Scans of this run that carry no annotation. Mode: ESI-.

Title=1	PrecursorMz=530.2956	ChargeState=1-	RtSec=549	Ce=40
Mass|rel_int
255.2292|999
256.2329|172
224.0660|79
255.2868|39
168.0398|35

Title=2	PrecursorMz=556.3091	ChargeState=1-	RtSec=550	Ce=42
Mass|rel_int
281.2452|999
282.2483|199
224.0671|110
168.0396|49
279.2289|48
283.2599|44
152.9921|33

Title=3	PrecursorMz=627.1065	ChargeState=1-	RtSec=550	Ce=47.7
Mass|rel_int
163.1104|999
328.9714|839
466.9665|801
177.9390|739
458.9832|673
130.9883|657
112.9975|649
314.9706|580
491.0049|520
430.9796|515

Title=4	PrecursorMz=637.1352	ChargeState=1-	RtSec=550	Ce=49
Mass|rel_int
331.0504|999
351.0566|599
347.0092|423
452.9605|416
311.0406|381
316.9798|377
411.0752|336
146.9812|302
116.9254|296
336.9837|292

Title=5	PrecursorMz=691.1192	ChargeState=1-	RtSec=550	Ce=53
Mass|rel_int
365.0118|999
357.1626|689
121.0073|641
440.9860|632
256.9471|580
369.0706|548
316.9240|535
314.0644|528
406.9942|525
470.9663|516

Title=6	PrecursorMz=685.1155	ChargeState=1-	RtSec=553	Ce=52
Mass|rel_int
361.0394|999
341.0337|723
381.0451|574
321.0295|465
401.0544|363
405.0283|205
421.0572|185
301.0209|185
441.0644|167
362.0426|165

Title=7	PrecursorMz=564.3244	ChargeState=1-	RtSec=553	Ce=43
Mass|rel_int
281.2451|999
279.2294|192
282.2477|178
224.0657|163
168.0397|60
280.2321|36

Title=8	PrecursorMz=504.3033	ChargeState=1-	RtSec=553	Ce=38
Mass|rel_int
281.2448|999
282.2483|198
279.2286|162
224.0656|118
152.9928|71
168.0391|51
242.0768|36
280.2307|34

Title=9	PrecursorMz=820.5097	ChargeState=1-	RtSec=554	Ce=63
Mass|rel_int
325.1801|999
326.1835|253
183.0098|147
327.1820|69
255.2299|54

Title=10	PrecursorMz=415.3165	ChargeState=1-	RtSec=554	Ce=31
Mass|rel_int
415.3161|999
160.8374|234
162.8391|165
290.9809|116
181.8783|114
130.0850|111
396.9807|103
194.0770|70
287.9773|68
229.9919|68

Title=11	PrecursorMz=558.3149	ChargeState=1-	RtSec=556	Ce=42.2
Mass|rel_int
281.2451|999
283.2593|899
282.2484|319
284.2632|187
224.0651|167
168.0398|79
281.2028|41
152.9908|32

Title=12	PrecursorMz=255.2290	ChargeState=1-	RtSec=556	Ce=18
Mass|rel_int
255.2306|999
190.9893|59
201.8160|42
235.0151|38
236.9993|35
229.1010|31
154.9911|30
234.9938|20
161.0003|18
177.0550|15

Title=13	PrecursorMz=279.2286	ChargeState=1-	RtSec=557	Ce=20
Mass|rel_int
279.2300|999
220.9905|117
231.9995|108
263.2310|105
238.9881|97
219.8415|65
225.0712|62
253.0235|50
176.9926|50
240.9884|48

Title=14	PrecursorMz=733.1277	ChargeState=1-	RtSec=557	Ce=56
Mass|rel_int
371.0256|999
431.0441|860
437.9112|665
311.1633|663
401.0361|638
421.0403|610
227.0082|586
411.0313|584
380.9992|559
359.0102|527

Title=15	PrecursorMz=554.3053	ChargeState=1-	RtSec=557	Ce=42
Mass|rel_int
281.2452|999
282.2475|162
279.2290|154
224.0654|114
168.0394|65
283.2592|63
269.2455|58
152.9920|37
280.2328|33

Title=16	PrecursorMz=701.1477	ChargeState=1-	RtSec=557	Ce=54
Mass|rel_int
355.0518|999
359.0265|921
112.9829|746
375.0548|746
339.0193|636
379.0318|617
395.0578|604
112.9683|572
403.0185|524
183.0043|509

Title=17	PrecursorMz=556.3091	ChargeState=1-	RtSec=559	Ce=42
Mass|rel_int
281.2446|999
283.2600|348
224.0663|196
282.2469|195
284.2641|59
168.0385|46

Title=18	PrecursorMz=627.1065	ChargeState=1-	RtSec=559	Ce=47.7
Mass|rel_int
100.9209|999
160.9828|905
416.9700|638
381.2372|632
374.9898|597
377.9820|585
130.9889|577
404.9778|531
205.0523|488
133.0148|450

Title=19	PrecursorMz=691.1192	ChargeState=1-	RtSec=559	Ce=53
Mass|rel_int
314.9833|999
409.0028|833
127.1122|826
386.0292|677
245.1626|626
353.0342|596
420.9636|593
367.0010|553
286.0301|533
102.9525|503

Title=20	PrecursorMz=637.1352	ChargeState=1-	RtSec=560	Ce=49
Mass|rel_int
351.0561|999
414.9966|834
116.9250|658
394.0510|639
392.0014|602
311.0455|584
391.0637|583
421.0407|549
114.0210|545
136.9722|517

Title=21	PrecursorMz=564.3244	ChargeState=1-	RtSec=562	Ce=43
Mass|rel_int
281.2453|999
283.2601|191
282.2486|174
279.2301|155
224.0657|118
168.0407|53
152.9935|38
280.2315|32

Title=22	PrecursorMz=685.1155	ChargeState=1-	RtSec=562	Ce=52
Mass|rel_int
381.0468|999
361.0401|939
321.0285|677
341.0335|501
401.0549|403
421.0597|347
441.0627|275
342.0376|263
301.0177|218
173.0176|211

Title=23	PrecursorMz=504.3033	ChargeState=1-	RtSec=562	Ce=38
Mass|rel_int
281.2450|999
283.2603|278
282.2475|174
279.2297|142
224.0658|135
168.0400|96
152.9926|56
280.2332|43

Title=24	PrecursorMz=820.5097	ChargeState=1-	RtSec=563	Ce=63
Mass|rel_int
325.1807|999
326.1837|223
183.0103|181
327.1784|82
255.2275|35
184.0158|33

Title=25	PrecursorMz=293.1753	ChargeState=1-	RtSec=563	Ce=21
Mass|rel_int
293.1758|999
183.0086|125
274.9909|72
192.1130|72
183.1365|44
109.9631|42
254.9815|41
146.9809|39
272.9748|39
184.0167|37

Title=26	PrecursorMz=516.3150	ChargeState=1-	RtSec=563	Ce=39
Mass|rel_int
466.3255|999
168.0397|817
377.2419|510
467.3272|234
224.0641|201
395.2532|114
378.2475|113
464.3100|77
152.9926|65
468.3342|58

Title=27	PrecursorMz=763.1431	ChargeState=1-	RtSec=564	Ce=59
Mass|rel_int
379.0495|999
399.0553|981
443.0473|949
463.0510|844
403.0349|832
380.0564|499
383.0256|473
419.0592|444
423.0371|400
401.0331|348

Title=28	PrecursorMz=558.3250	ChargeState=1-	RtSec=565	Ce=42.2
Mass|rel_int
283.2615|999
284.2650|186
224.0659|67
281.2451|66

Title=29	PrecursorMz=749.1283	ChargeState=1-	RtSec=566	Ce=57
Mass|rel_int
385.0411|999
365.0350|864
405.0468|810
425.0521|738
345.0323|685
445.0568|622
406.0545|326
325.0245|291
366.0371|287
465.0657|279

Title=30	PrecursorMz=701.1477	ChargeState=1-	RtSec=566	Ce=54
Mass|rel_int
375.0562|999
415.0686|823
355.0539|639
399.0440|550
395.0612|548
356.0490|487
307.0499|486
305.0441|460
455.0765|410
435.0748|402

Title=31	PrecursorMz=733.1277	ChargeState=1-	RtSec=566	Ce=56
Mass|rel_int
371.0279|999
431.0463|776
391.0293|656
401.0423|588
404.9719|527
421.9804|520
351.0376|486
381.0080|473
411.0334|465
481.0610|460

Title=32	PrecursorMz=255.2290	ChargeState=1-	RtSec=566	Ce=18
Mass|rel_int
255.2299|999
201.8351|52
111.0022|43
219.8416|40
154.9869|36
146.9865|34
231.0234|31
196.9833|26
178.9856|20
203.8099|19

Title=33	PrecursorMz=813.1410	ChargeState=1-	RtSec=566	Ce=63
Mass|rel_int
409.0390|999
429.0468|867
389.0346|673
390.0378|594
369.0295|593
449.0513|556
469.0580|524
410.0415|485
470.0632|410
489.0679|376

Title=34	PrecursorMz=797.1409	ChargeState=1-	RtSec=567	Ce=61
Mass|rel_int
415.0310|999
435.0371|927
455.0435|787
255.2279|771
395.0319|731
311.1589|650
523.0677|634
229.0241|604
430.9941|587
325.1826|576

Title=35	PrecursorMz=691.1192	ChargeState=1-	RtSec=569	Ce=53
Mass|rel_int
134.9805|999
206.1606|709
356.9719|659
176.1743|658
350.9637|457
217.0009|306
293.1663|299
240.9883|282
498.9740|252
375.0223|228

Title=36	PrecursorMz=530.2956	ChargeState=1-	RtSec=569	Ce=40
Mass|rel_int
255.2303|999
256.2332|186
224.0655|113
168.0407|45
152.9939|33

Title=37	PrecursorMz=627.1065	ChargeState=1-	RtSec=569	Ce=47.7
Mass|rel_int
104.9512|999
162.8346|532
102.9564|509
106.9937|463
399.9840|430
358.9746|423
285.1788|401
204.9873|374
450.9614|374
314.9835|361

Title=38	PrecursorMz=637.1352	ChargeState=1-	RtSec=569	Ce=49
Mass|rel_int
205.1559|999
152.9924|684
351.0563|618
331.0542|593
598.9731|502
266.9765|468
390.9872|460
116.9193|433
312.0522|425
284.9946|413

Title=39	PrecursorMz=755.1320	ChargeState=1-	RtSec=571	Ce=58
Mass|rel_int
216.9860|999
192.9866|692
373.0093|673
399.0162|666
478.0652|635
121.0602|515
449.0361|508
188.9954|504
311.0456|495
369.0544|485

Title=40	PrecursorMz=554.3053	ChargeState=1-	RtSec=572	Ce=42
Mass|rel_int
283.2607|999
281.2449|422
224.0656|145
279.2293|123
168.0402|77
282.2477|59
269.2431|52
152.9924|45
280.2317|35

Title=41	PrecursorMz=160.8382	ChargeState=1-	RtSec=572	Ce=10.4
Mass|rel_int
160.8382|999
118.9865|401
142.9244|266
116.9980|243
143.0065|160
140.9292|103
141.0077|66

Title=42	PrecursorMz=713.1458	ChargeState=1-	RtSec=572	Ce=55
Mass|rel_int
369.0669|999
429.0845|903
409.0804|731
389.0716|724
349.0588|625
370.0713|477
329.0538|442
350.0649|438
453.0653|412
493.0809|378

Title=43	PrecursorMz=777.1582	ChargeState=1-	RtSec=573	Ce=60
Mass|rel_int
393.0653|999
413.0723|953
394.0678|665
453.0816|579
373.0616|496
325.1789|439
433.0779|430
353.0545|401
283.2611|314
493.0947|309

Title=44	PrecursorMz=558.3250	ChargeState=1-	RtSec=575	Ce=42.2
Mass|rel_int
283.2616|999
284.2645|213
224.0661|112
283.3223|36
168.0402|31

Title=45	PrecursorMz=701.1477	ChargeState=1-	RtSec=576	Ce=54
Mass|rel_int
355.0490|999
379.0335|563
435.0757|555
335.0470|363
375.0626|348
197.0011|273
376.0610|262
112.9828|249
476.9733|243
395.0633|234

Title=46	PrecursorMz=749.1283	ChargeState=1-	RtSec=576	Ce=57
Mass|rel_int
345.0287|999
365.0317|893
405.0467|806
425.0539|748
445.0559|670
325.0236|577
385.0413|574
485.0717|317
465.0704|307
386.0457|290

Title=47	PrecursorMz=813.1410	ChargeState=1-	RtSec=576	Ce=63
Mass|rel_int
389.0354|999
449.0543|470
409.0381|461
469.0598|444
429.0474|371
369.0288|329
390.0387|262
410.0422|222
489.0649|178
529.0791|158

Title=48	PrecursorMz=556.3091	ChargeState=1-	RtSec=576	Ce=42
Mass|rel_int
283.2608|999
284.2638|169
224.0659|96
281.2447|49
168.0397|32

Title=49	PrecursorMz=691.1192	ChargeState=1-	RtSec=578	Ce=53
Mass|rel_int
126.8798|999
137.0215|986
480.9647|903
406.9909|897
430.9852|847
476.9845|841
515.9799|805
409.0656|769
144.9873|644
495.0593|593

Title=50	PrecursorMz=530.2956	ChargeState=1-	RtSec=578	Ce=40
Mass|rel_int
255.2300|999
256.2333|182
224.0637|76

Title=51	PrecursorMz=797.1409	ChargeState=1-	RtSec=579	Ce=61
Mass|rel_int
435.0407|999
495.0555|846
455.0443|716
485.0530|658
395.0323|637
415.0385|559
321.0244|543
219.0444|503
423.0438|498
261.0319|460

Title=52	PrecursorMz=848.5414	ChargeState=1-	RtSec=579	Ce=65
Mass|rel_int
325.1805|999
326.1837|203
183.0083|136
327.1797|67
184.0165|46

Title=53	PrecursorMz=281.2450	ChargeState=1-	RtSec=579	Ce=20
Mass|rel_int
281.2435|999
254.9812|106
216.9825|100
222.9469|88
198.9970|86
109.0285|70
156.9873|55
235.0105|45
229.1586|44
121.0057|41

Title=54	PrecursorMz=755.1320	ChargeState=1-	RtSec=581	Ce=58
Mass|rel_int
268.9796|999
412.9767|917
390.0866|826
250.9830|780
331.2173|741
461.0442|725
253.9420|670
497.0004|654
392.9180|537
435.0010|512

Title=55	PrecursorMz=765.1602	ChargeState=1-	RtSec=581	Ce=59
Mass|rel_int
423.0349|999
419.0592|759
439.0660|740
399.0562|697
379.0469|675
443.0473|613
460.0780|569
384.0316|523
206.9991|513
359.0409|491

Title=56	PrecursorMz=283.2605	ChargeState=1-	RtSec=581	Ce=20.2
Mass|rel_int
283.2595|999
266.9847|56
160.9964|44
108.9848|41
218.9817|25
198.9724|21
262.9708|19
206.9837|19
226.1104|18
264.9791|17

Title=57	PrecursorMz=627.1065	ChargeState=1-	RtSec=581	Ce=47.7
Mass|rel_int
102.9547|999
195.0967|778
104.9519|747
224.0660|674
167.0688|635
283.2632|519
435.0004|514
104.9976|512
389.0034|492
395.9883|487

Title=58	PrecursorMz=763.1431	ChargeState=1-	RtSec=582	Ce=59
Mass|rel_int
379.0503|999
419.0620|885
359.0447|791
439.0708|785
399.0571|785
479.0808|569
459.0736|547
443.0473|414
395.0489|360
483.0605|308

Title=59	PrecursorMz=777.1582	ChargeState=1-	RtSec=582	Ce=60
Mass|rel_int
393.0684|999
413.0711|802
373.0595|776
433.0777|610
453.0850|347
414.0758|268
353.0545|249
415.0338|214
457.0613|194
493.0961|186

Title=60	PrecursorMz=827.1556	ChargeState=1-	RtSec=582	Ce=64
Mass|rel_int
403.0498|999
467.0481|759
447.0393|634
423.0578|583
427.0346|565
487.0524|564
443.0633|530
463.0686|522
507.0533|414
383.0421|384

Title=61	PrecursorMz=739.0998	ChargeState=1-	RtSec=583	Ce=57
Mass|rel_int
397.0962|999
304.0533|857
319.0065|857
385.0002|743
331.0404|724
214.9941|699
392.9532|618
543.1169|612
416.9775|606
457.9967|573

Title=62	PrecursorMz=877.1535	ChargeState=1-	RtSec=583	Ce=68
Mass|rel_int
413.0343|999
453.0477|733
433.0414|573
473.0516|567
493.0589|459
513.0651|421
434.0436|404
393.0247|393
414.0381|285
474.0588|222

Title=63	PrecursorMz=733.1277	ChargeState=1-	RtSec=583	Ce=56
Mass|rel_int
389.0204|999
391.0304|959
351.0122|890
371.0229|877
449.0350|854
451.0530|827
411.0319|637
471.0106|618
484.8725|615
431.0362|537

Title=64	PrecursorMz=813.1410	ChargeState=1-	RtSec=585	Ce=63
Mass|rel_int
449.0521|999
389.0329|995
429.0467|919
469.0605|798
409.0397|777
369.0277|595
509.0683|453
489.0584|442
390.0367|327
529.0746|299

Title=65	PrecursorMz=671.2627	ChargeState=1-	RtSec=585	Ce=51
Mass|rel_int
360.9397|999
104.9578|932
254.9803|912
305.0517|881
152.9940|800
321.0151|692
371.9806|637
350.9706|629
368.0358|625
163.0122|604

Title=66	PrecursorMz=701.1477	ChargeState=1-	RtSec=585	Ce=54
Mass|rel_int
335.0435|999
132.9880|803
336.0485|711
464.9942|705
455.0847|617
481.0782|599
366.9837|559
138.9167|535
256.9787|533
142.9916|528

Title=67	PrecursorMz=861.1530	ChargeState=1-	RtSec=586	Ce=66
Mass|rel_int
339.1956|999
340.2000|233
183.0089|100
341.1920|66
479.0425|42
325.1831|40

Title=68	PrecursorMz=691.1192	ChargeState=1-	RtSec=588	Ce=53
Mass|rel_int
454.9907|999
162.8345|691
500.9671|676
130.9838|559
343.0057|555
368.9724|478
343.9802|464
591.0230|463
395.9776|439
338.9687|423

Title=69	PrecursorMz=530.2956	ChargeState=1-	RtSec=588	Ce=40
Mass|rel_int
255.2298|999
256.2323|182
224.0665|103
168.0411|50

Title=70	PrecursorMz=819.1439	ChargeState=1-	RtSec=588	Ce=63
Mass|rel_int
325.1809|999
297.1483|725
326.1840|305
339.1929|229
525.0676|143
326.1348|136
413.0185|128
497.0865|120
473.0383|114
315.0200|112

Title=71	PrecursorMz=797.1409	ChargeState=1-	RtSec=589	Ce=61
Mass|rel_int
435.0392|999
415.0314|711
425.0367|656
495.0511|643
454.0329|627
153.0122|599
395.0269|593
445.0453|568
436.0364|500
246.9930|487

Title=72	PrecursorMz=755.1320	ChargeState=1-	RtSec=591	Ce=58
Mass|rel_int
391.9799|999
445.9635|779
451.1239|705
310.9855|702
432.9830|676
397.0083|658
391.0637|651
150.0290|597
433.9887|597
390.9805|540

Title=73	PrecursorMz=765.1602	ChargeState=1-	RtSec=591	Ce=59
Mass|rel_int
419.0638|999
399.0103|600
429.0660|559
423.0389|522
174.9509|520
325.1428|495
386.9482|492
420.0400|490
379.0497|487
459.0720|476

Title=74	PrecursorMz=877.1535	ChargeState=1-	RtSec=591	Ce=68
Mass|rel_int
413.0337|999
473.0537|858
433.0396|827
453.0448|671
493.0614|424
393.0302|351
434.0464|330
513.0671|305
494.0619|304
533.0677|294

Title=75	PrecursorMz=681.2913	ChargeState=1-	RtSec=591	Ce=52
Mass|rel_int
148.9996|999
285.1228|662
107.0370|646
304.0489|559
158.8909|421
356.1508|381
385.0268|369
305.0525|342
168.0341|339
248.9132|321

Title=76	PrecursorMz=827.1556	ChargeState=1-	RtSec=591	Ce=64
Mass|rel_int
443.0629|999
403.0512|955
503.0816|553
383.0417|467
463.0685|433
467.0437|421
447.0336|409
423.0571|385
487.0523|366
399.0350|353

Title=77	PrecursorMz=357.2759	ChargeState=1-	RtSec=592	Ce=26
Mass|rel_int
278.9795|999
256.9972|584
203.1795|530
318.9767|435
135.0436|425
116.9897|407
254.9809|386
290.9863|349
255.9822|333
339.0257|327

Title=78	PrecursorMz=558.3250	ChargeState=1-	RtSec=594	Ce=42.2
Mass|rel_int
283.2622|999
284.2649|230
224.0670|90
168.0393|37

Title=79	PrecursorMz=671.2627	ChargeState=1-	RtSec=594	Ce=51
Mass|rel_int
191.1342|999
488.1768|784
285.0330|683
283.2297|674
148.8584|372
268.0491|305
147.8956|280
513.9720|245
275.1123|221
116.9945|205

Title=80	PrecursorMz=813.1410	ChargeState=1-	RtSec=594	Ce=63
Mass|rel_int
389.0358|999
429.0497|548
409.0409|536
469.0611|463
489.0627|452
449.0554|409
369.0275|408
509.0700|325
430.0498|233
410.0443|208

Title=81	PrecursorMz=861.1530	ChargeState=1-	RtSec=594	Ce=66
Mass|rel_int
339.1952|999
340.1965|163
183.0099|117
419.0272|103
341.1893|92
499.0570|73
439.0325|68
449.0410|61
445.0562|57
459.0366|48

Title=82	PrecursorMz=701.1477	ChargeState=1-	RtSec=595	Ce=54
Mass|rel_int
355.0486|999
463.9799|978
214.9931|940
182.9810|906
112.0520|819
337.0211|769
419.0274|736
421.9762|732
101.0248|730
198.0260|637

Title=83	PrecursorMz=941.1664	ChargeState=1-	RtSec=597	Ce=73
Mass|rel_int
457.0396|999
477.0480|785
497.0546|765
517.0621|543
437.0327|530
458.0441|379
557.0679|352
537.0602|284
498.0538|259
438.0366|256

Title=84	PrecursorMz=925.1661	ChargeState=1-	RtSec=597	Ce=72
Mass|rel_int
463.0345|999
503.0430|740
483.0338|721
464.0382|713
511.0564|600
492.0525|590
469.0340|556
507.0189|513
224.9977|511
405.9807|495

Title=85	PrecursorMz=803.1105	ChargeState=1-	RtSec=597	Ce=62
Mass|rel_int
311.1650|999
249.1757|532
325.1808|526
146.8658|504
281.2392|494
375.0779|487
135.0421|451
436.9737|449
177.0075|430
407.0262|402

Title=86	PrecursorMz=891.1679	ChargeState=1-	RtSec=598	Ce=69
Mass|rel_int
447.0577|999
369.1690|820
427.0488|808
467.0622|750
511.0493|684
487.0681|658
531.0582|623
551.0622|570
527.0768|535
397.3628|518

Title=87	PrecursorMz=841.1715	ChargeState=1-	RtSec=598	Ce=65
Mass|rel_int
417.0641|999
437.0722|974
497.0898|820
457.0758|596
418.0688|563
477.0807|539
537.1017|454
438.0746|391
517.0996|384
481.0580|330

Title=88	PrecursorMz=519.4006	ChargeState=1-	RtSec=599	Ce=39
Mass|rel_int
501.3853|999
297.2762|905
519.3973|747
162.8358|690
254.9825|532
502.3959|480
503.4022|479
483.3793|444
373.2719|413
504.3908|379

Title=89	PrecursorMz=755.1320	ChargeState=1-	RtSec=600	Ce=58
Mass|rel_int
269.2253|999
256.9759|847
286.0007|624
416.3098|603
548.9578|601
739.5445|575
121.0316|565
378.0495|559
211.0114|391
590.9722|335

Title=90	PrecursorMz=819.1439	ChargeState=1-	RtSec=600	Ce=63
Mass|rel_int
325.1833|999
326.1867|561
298.1518|363
297.1491|317
339.1931|223
186.9978|205
567.0461|202
175.1106|198
515.1076|180
183.0046|169

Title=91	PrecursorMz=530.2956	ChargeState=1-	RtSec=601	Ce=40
Mass|rel_int
255.2296|999
256.2334|200
224.0657|80

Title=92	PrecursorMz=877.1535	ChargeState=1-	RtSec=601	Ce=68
Mass|rel_int
433.0417|999
413.0363|921
453.0468|913
513.0654|806
473.0526|805
493.0592|697
533.0737|390
474.0573|326
454.0459|319
593.0896|311

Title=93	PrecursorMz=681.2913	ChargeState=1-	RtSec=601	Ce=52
Mass|rel_int
334.1005|999
447.1330|909
355.1597|804
653.2775|767
305.0574|748
356.1562|657
458.9846|628
415.0313|604
375.9401|601
347.9713|599

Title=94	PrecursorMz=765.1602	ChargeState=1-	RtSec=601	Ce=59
Mass|rel_int
439.0726|999
379.0532|918
460.0789|778
494.9687|760
500.0934|759
399.0576|703
400.0588|600
254.9826|508
419.0602|491
416.2524|469

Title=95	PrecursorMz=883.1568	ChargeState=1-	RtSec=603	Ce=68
Mass|rel_int
194.0767|999
505.0431|995
294.0596|920
139.0137|786
396.0496|745
404.9854|725
481.0721|695
205.0078|689
190.9557|613
489.0417|601

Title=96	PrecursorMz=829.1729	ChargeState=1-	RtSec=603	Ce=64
Mass|rel_int
403.0487|999
443.0628|766
464.0737|549
483.0728|529
423.0555|456
463.0702|448
231.0982|431
249.1478|395
484.0729|386
404.0501|361

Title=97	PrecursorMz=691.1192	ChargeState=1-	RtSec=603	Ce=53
Mass|rel_int
127.0024|999
369.9754|966
304.0510|672
574.9827|593
422.9780|586
455.9811|579
364.9711|560
339.0063|528
224.0802|522
570.8981|514

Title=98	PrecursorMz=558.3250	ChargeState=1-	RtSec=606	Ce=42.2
Mass|rel_int
283.2610|999
284.2648|211
224.0666|92
168.0395|45

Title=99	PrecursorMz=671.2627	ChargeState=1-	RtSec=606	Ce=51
Mass|rel_int
367.1615|999
236.9936|768
335.0121|759
613.4269|686
423.0237|648
112.9270|589
635.2565|583
436.2867|529
454.9922|523
426.9710|498

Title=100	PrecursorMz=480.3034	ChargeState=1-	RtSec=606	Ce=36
Mass|rel_int
255.2292|999
256.2336|151
224.0663|136
257.2372|58
283.2583|57
168.0400|57

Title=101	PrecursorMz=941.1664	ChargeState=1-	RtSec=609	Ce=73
Mass|rel_int
457.0421|999
477.0475|836
497.0521|737
437.0356|692
517.0582|654
557.0756|420
537.0649|333
417.0322|325
558.0753|289
577.0739|286

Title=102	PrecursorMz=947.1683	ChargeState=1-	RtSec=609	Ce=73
Mass|rel_int
465.0604|999
311.1633|871
148.0356|700
385.0414|628
510.0329|624
194.9993|598
425.3875|597
399.0012|582
192.9769|510
425.2514|502

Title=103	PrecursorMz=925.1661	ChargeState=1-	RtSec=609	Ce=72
Mass|rel_int
503.0434|999
463.0326|700
563.0657|486
443.0340|451
483.0371|410
523.0521|409
267.0354|407
543.0583|387
493.0433|374
452.0424|337

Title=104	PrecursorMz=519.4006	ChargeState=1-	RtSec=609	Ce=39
Mass|rel_int
501.3860|999
503.4053|919
271.2271|510
391.3167|453
297.2404|427
143.0668|397
225.2144|383
459.4096|366
403.3148|363
279.2293|360

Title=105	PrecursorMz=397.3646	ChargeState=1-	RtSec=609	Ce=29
Mass|rel_int
397.3641|999
182.0268|205
358.9825|63
114.0177|50
127.1115|41
318.9764|35
378.9636|34
351.0034|33
379.3480|32
119.0314|31

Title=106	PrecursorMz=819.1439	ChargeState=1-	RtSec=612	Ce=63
Mass|rel_int
325.1831|999
175.1452|408
279.2311|359
351.2120|351
401.9794|313
499.9700|295
183.0003|280
592.9292|272
105.0683|269
627.0585|261

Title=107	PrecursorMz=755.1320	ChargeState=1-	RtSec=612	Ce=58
Mass|rel_int
157.0357|999
624.1550|838
190.9893|806
137.0544|529
309.2131|516
211.0126|511
159.9928|494
369.0056|478
415.9752|473
258.9714|459

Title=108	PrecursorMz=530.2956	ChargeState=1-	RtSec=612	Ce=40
Mass|rel_int
255.2305|999
256.2342|181
224.0662|74
168.0401|49

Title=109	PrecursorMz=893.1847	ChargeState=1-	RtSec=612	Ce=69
Mass|rel_int
547.0891|999
447.0554|961
587.1010|764
467.0657|698
507.0770|638
508.0771|525
528.0806|518
527.0822|516
468.0648|495
487.0685|490

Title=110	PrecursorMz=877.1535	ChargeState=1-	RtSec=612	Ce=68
Mass|rel_int
433.0429|999
413.0311|677
453.0462|659
393.0262|572
513.0636|435
473.0526|426
434.0436|379
553.0735|371
494.0641|348
533.0759|320

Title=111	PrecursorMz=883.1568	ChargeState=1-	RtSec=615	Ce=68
Mass|rel_int
255.2274|999
358.9723|794
327.1743|725
225.0503|635
149.0454|597
425.9914|583
436.9997|549
380.9640|528
141.0909|505
437.0373|486

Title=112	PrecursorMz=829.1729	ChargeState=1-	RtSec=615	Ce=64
Mass|rel_int
484.0694|999
443.0633|983
503.0786|836
423.0551|708
483.0753|685
403.0463|525
503.0471|515
463.0637|440
414.9872|410
523.0915|371

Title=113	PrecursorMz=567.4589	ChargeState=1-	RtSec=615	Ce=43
Mass|rel_int
283.2618|999
271.2236|326
225.2204|202
253.2155|170
297.2396|165
284.2634|141
251.1982|130
315.2522|120
201.1100|119
551.4631|117

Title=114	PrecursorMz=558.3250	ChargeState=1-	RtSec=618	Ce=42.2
Mass|rel_int
283.2609|999
284.2639|189
224.0665|119
281.2453|64
168.0386|49

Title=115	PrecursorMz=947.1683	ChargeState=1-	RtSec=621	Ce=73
Mass|rel_int
281.2411|999
503.0862|636
364.9559|495
326.0287|452
264.9848|419
192.9721|418
387.9722|365
630.0967|347
473.2802|346
101.0220|335

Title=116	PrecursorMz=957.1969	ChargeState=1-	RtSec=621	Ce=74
Mass|rel_int
491.0642|999
492.0677|680
531.0738|638
551.0823|629
611.0952|462
571.0938|426
471.0544|418
511.0656|411
472.0636|390
339.1969|344

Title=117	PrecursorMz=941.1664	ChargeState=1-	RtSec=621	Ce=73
Mass|rel_int
477.0470|999
497.0514|991
437.0339|883
557.0699|780
517.0578|650
577.0768|542
537.0669|515
458.0395|410
457.0370|383
597.0817|319

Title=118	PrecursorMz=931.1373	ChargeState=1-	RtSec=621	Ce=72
Mass|rel_int
385.9812|999
193.2238|925
325.1804|924
178.9853|805
411.3789|795
602.9693|767
566.9764|752
339.1866|740
306.9749|721
515.0093|707

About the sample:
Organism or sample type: Homo sapiens
Acquired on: Agilent 6550 QTOF
Study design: Case-control metabolomics of follicular fluid from women undergoing IVF, comparing women with unexplained infertility to controls whose male partners had abnormal semen parameters. Samples were analysed by HILIC and reversed-phase LC-MS/MS in positive and negative modes.
Method: RPLC negative mode
Clinical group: unexplained infertility
Material: follicular fluid
This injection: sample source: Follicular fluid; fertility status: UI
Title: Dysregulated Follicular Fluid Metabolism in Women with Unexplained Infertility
